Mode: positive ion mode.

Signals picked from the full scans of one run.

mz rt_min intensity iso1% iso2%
116.973 3.16 1.8e1 - -
152.979 3.16 6.1e0 - -
184.924 3.16 4.1e0 - -
159.971 3.18 1.2e1 - -
100.329 3.18 6.1e0 - -
102.095 3.18 4.1e0 - -
114.956 3.20 2.1e1 - -
297.083 3.20 1.3e1 - -
407.746 3.20 1.1e1 - -
267.899 3.21 2.4e1 - -
302.864 3.21 2.3e1 - -
126.971 3.21 1.8e1 - -
257.852 3.21 1.1e1 - -
130.968 3.21 1.1e1 - -
153.126 3.23 7.1e0 - -
100.088 3.23 6.9e0 - -
155.975 3.25 1.7e1 - -
102.509 3.25 1.5e1 - -
211.431 3.25 7.1e0 - -
171.145 3.25 6.1e0 - -
156.987 3.28 2.4e1 - -
113.016 3.28 1.1e1 - -
161.975 3.28 1.0e1 - -
153.959 3.30 1.6e1 - -
236.540 3.33 2.6e1 - -
127.040 3.35 2.0e1 - -
236.942 3.38 2.2e1 - -
382.851 3.38 1.0e1 - -
211.434 3.42 1.6e1 - -
385.832 3.42 1.0e1 - -
111.983 3.42 9.1e0 - -
306.886 3.43 1.1e1 - -
124.961 3.45 1.5e1 - -
156.986 3.47 2.3e1 - -
298.859 3.49 1.8e1 - -
110.981 3.49 1.5e1 - -
297.085 3.49 1.3e1 - -
126.968 3.50 1.6e1 - -
113.019 3.50 1.2e1 - -
236.945 3.52 1.3e1 - -
382.838 3.52 1.0e1 - -
223.990 3.52 1.0e1 - -
187.929 3.52 8.1e0 - -
283.849 3.52 6.1e0 - -
100.329 3.52 5.9e0 - -
202.427 3.52 5.1e0 - -
103.963 3.54 1.3e1 - -
127.969 3.54 6.1e0 - -
388.927 3.54 6.1e0 - -
174.957 3.54 5.1e0 - -
391.300 3.55 1.0e1 - -
163.970 3.55 7.6e0 - -
446.767 3.59 1.3e1 - -
254.861 3.59 1.2e1 - -
381.832 3.59 9.1e0 - -
445.776 3.59 8.1e0 - -
101.938 3.59 7.3e0 - -
135.970 3.60 2.0e1 - -
124.965 3.60 1.7e1 - -
202.422 3.60 4.7e0 - -
185.987 3.62 1.4e1 - -
149.032 3.62 1.0e1 - -
339.827 3.64 1.2e1 - -
385.822 3.64 9.4e0 - -
178.993 3.66 2.6e1 - -
304.868 3.66 1.9e1 - -
289.847 3.66 1.7e1 - -
108.516 3.66 1.4e1 - -
100.466 3.66 1.0e1 - -
112.518 3.67 1.8e1 - -
121.959 3.67 7.1e0 - -
250.866 3.69 1.6e1 - -
303.847 3.69 8.1e0 - -
118.966 3.74 1.5e1 - -
155.975 3.74 1.3e1 - -
341.821 3.74 1.0e1 - -
119.963 3.77 2.2e1 - -
102.509 3.77 2.0e1 - -
146.962 3.81 1.4e1 - -
135.974 3.83 2.2e1 - -
272.878 3.83 1.7e1 - -
113.940 3.83 1.0e1 - -
261.856 3.84 1.5e1 - -
103.964 3.84 1.5e1 - -
291.896 3.84 1.5e1 - -
298.867 3.86 1.9e1 - -
130.970 3.86 1.2e1 - -
144.963 3.88 1.7e1 - -
448.780 3.88 9.1e0 - -
195.923 3.88 9.1e0 - -
202.127 3.89 8.1e0 - -
295.887 3.93 1.6e1 - -
108.966 3.96 2.6e1 - -
135.971 3.96 1.5e1 - -
153.131 3.96 8.1e0 - -
211.431 3.96 8.1e0 - -
306.899 3.98 1.3e1 - -
102.129 3.98 5.1e0 - -
108.518 4.00 1.7e1 - -
442.778 4.00 1.4e1 - -
165.985 4.00 1.0e1 - -
226.874 4.00 7.1e0 - -
171.148 4.00 7.0e0 - -
178.994 4.01 2.6e1 - -
153.961 4.01 2.4e1 - -
110.977 4.01 2.1e1 - -
327.821 4.01 7.1e0 - -
100.225 4.01 5.2e0 - -
126.969 4.03 2.5e1 - -
159.971 4.03 1.1e1 - -
118.965 4.05 1.5e1 - -
333.834 4.05 1.2e1 - -
294.869 4.05 1.0e1 - -
300.864 4.06 2.4e1 - -
267.900 4.06 2.3e1 - -
401.750 4.08 1.6e1 - -
375.833 4.08 6.1e0 - -
100.661 4.08 4.1e0 - -
135.975 4.12 2.1e1 - -
153.963 4.12 2.1e1 - -
700.128 4.12 2.0e1 - -
297.082 4.12 2.0e1 - -
108.963 4.17 2.5e1 - -
112.521 4.17 1.4e1 - -
258.859 4.18 1.4e1 - -
259.860 4.18 1.2e1 - -
444.762 4.18 1.2e1 - -
149.935 4.20 8.1e0 - -
391.279 4.22 9.1e0 - -
121.958 4.22 5.1e0 - -
127.043 4.25 2.1e1 - -
102.969 4.25 1.0e1 - -
161.970 4.30 1.0e1 - -
130.969 4.32 1.1e1 - -
270.870 4.34 9.7e0 - -
250.862 4.34 9.1e0 - -
100.934 4.34 6.2e0 - -
101.214 4.34 6.1e0 - -
406.757 4.35 1.4e1 - -
223.993 4.35 1.3e1 - -
103.964 4.37 1.4e1 - -
256.857 4.37 7.1e0 - -
259.861 4.39 1.5e1 - -
156.968 4.39 1.0e1 - -
179.992 4.39 9.1e0 - -
185.926 4.39 5.1e0 - -
523.696 4.39 3.0e0 - -
447.771 4.40 1.3e1 - -
100.757 4.40 6.1e0 - -
625.647 4.40 3.0e0 - -
155.971 4.42 1.4e1 - -
378.844 4.42 1.2e1 - -
301.866 4.44 1.7e1 - -
383.834 4.44 8.7e0 - -
127.972 4.44 8.1e0 - -
128.032 4.44 5.1e0 - -
147.949 4.46 2.2e1 - -
118.967 4.46 1.3e1 - -
128.955 4.47 2.7e1 - -
298.868 4.47 2.2e1 - -
126.967 4.47 1.9e1 - -
102.130 4.47 6.1e0 - -
386.834 4.49 1.0e1 - -
1181.286 4.49 9.1e0 - -
223.061 4.49 5.1e0 - -
178.992 4.51 2.7e1 - -
109.971 4.51 2.4e1 - -
103.967 4.51 1.5e1 - -
153.129 4.51 1.0e1 - -
243.891 4.51 9.1e0 - -
109.516 4.51 6.1e0 - -
153.962 4.52 2.5e1 - -
118.963 4.52 1.1e1 - -
380.831 4.52 1.1e1 - -
346.905 4.52 5.1e0 - -
155.973 4.54 1.5e1 - -
379.848 4.54 1.0e1 - -
128.952 4.56 2.5e1 - -
300.861 4.56 2.5e1 - -
302.877 4.56 2.4e1 - -
236.943 4.56 1.2e1 - -
112.517 4.57 1.9e1 - -
628.084 4.59 2.3e1 - -
110.979 4.64 2.1e1 - -
108.519 4.64 1.6e1 - -
975.240 4.64 1.6e1 - -
223.993 4.64 1.2e1 - -
297.085 4.64 1.2e1 - -
102.131 4.64 6.1e0 - -
128.955 4.66 2.5e1 - -
188.978 4.66 1.1e1 - -
211.434 4.68 9.1e0 - -
403.748 4.68 9.1e0 - -
133.933 4.68 8.1e0 - -
178.996 4.69 2.3e1 - -
112.521 4.69 1.3e1 - -
103.961 4.69 1.3e1 - -
101.096 4.69 1.0e1 - -
401.754 4.69 8.1e0 - -
295.894 4.71 1.6e1 - -
